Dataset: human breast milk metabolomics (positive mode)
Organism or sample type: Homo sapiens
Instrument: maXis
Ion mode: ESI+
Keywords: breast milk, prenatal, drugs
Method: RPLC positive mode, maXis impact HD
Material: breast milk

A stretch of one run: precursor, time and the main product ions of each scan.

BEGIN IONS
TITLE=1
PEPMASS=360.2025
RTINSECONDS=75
81.070 70
84.081 44
85.028 101
91.038 85
93.069 44
97.028 126
101.023 117
102.009 51
102.024 48
102.091 999
103.093 63
105.035 46
109.035 54
123.116 400
124.121 83
127.041 165
128.107 123
137.070 48
145.048 89
147.052 47
163.059 68
163.073 51
177.043 49
184.166 73
200.123 45
217.035 45
263.915 48
360.199 130
END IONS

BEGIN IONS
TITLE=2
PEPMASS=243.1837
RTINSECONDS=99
81.069 132
82.073 22
84.040 22
84.081 187
85.028 22
85.086 44
93.067 32
95.085 76
101.022 49
101.967 23
102.091 999
103.093 72
108.094 23
111.845 21
121.103 27
123.117 388
125.123 21
126.976 22
128.107 177
139.137 20
185.180 26
206.940 23
END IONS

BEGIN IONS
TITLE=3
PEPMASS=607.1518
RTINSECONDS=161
84.075 48
146.065 48
150.817 55
181.064 57
221.048 58
255.913 58
266.180 53
287.052 53
301.073 999
302.074 159
303.989 73
323.075 53
328.904 54
329.069 161
330.071 66
335.189 56
345.173 55
351.051 128
356.705 52
376.869 48
388.265 51
420.999 53
426.872 48
450.853 55
493.996 55
510.748 46
526.771 47
543.130 47
END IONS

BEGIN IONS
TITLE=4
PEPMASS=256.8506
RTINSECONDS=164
68.094 72
80.010 64
81.070 121
84.083 168
85.073 100
94.077 85
95.084 78
99.040 148
101.023 131
102.090 999
121.097 69
123.116 325
124.117 121
128.106 74
135.119 76
144.967 69
145.050 443
145.077 66
146.057 67
155.068 85
159.074 74
162.930 64
183.083 86
185.929 75
193.149 69
202.108 308
203.108 157
228.124 106
END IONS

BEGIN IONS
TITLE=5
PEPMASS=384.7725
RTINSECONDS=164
84.080 139
85.906 56
98.959 53
99.040 97
102.091 999
103.095 113
115.089 64
123.024 47
123.116 482
128.106 86
141.894 64
145.052 135
166.166 64
187.124 51
202.108 370
203.115 81
212.957 47
234.176 70
244.922 46
271.899 61
284.181 148
302.200 135
313.197 52
317.146 47
323.220 48
345.246 61
362.097 52
363.195 48
END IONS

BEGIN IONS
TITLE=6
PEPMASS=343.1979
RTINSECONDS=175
84.080 106
99.043 156
100.045 69
101.030 72
105.033 74
110.096 79
115.975 86
123.117 64
145.050 351
152.085 58
155.147 79
162.102 83
184.102 58
196.052 67
201.961 83
202.107 999
203.110 130
212.943 63
220.965 57
227.091 77
228.129 59
236.014 63
247.080 57
268.078 66
278.952 74
285.172 98
318.987 60
331.208 78
END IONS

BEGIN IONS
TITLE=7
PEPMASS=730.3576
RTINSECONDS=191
86.094 411
129.102 393
130.047 231
140.071 599
158.080 274
173.129 718
175.071 464
185.094 297
187.147 265
189.088 249
195.076 318
201.124 398
203.107 343
213.087 999
217.082 263
231.097 297
243.134 796
253.151 238
258.147 393
259.091 229
294.154 238
308.161 268
326.172 277
327.170 311
330.166 327
403.270 272
413.201 261
484.159 325
END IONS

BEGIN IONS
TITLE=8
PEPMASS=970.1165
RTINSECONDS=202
86.097 258
147.114 268
195.073 322
197.130 294
203.102 431
213.088 999
217.084 308
231.097 691
243.131 362
259.094 255
280.164 264
303.108 326
308.161 590
310.175 547
326.173 675
344.181 643
346.124 322
413.207 310
421.210 260
439.223 297
473.224 404
508.279 250
540.264 787
542.246 580
543.249 415
560.258 783
655.328 640
740.385 470
END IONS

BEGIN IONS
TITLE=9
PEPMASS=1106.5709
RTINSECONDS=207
101.068 71
110.072 84
115.091 86
130.084 85
130.102 83
138.051 76
175.117 221
197.095 86
199.073 72
200.136 74
204.094 79
224.106 81
254.173 71
255.143 115
258.115 81
272.173 999
273.176 143
388.120 71
407.170 81
421.222 83
438.233 83
513.310 72
613.294 71
742.359 76
759.385 94
828.449 85
889.461 86
963.524 85
END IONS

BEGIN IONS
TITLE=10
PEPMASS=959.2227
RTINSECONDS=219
86.102 37
96.923 39
143.114 75
171.089 36
171.114 43
183.149 454
184.152 59
189.122 78
211.145 228
212.148 53
252.143 43
258.106 47
284.155 46
286.177 999
287.181 153
302.166 34
385.246 47
386.245 46
572.622 55
620.950 34
627.312 33
686.844 35
762.858 35
805.613 32
822.409 36
858.389 66
858.912 54
859.407 66
END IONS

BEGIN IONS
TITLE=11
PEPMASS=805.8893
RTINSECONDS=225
84.040 69
86.094 106
115.087 69
118.914 68
122.850 66
133.061 131
183.149 413
184.151 113
189.124 87
211.142 393
217.081 85
226.079 124
226.119 103
227.072 71
243.087 69
244.093 269
284.159 79
286.140 76
286.176 999
287.181 239
315.129 78
334.145 79
398.125 79
495.243 73
528.735 71
628.438 68
658.035 71
675.761 67
END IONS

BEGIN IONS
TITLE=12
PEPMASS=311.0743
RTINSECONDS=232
82.029 24
92.048 145
99.051 21
108.042 389
109.045 47
124.047 39
125.053 32
126.064 43
127.047 88
127.071 21
141.051 90
154.058 165
155.068 74
156.008 302
156.074 999
157.046 55
157.077 87
158.002 26
158.064 25
172.067 28
173.054 183
218.020 135
230.079 71
245.098 249
246.099 34
311.072 174
END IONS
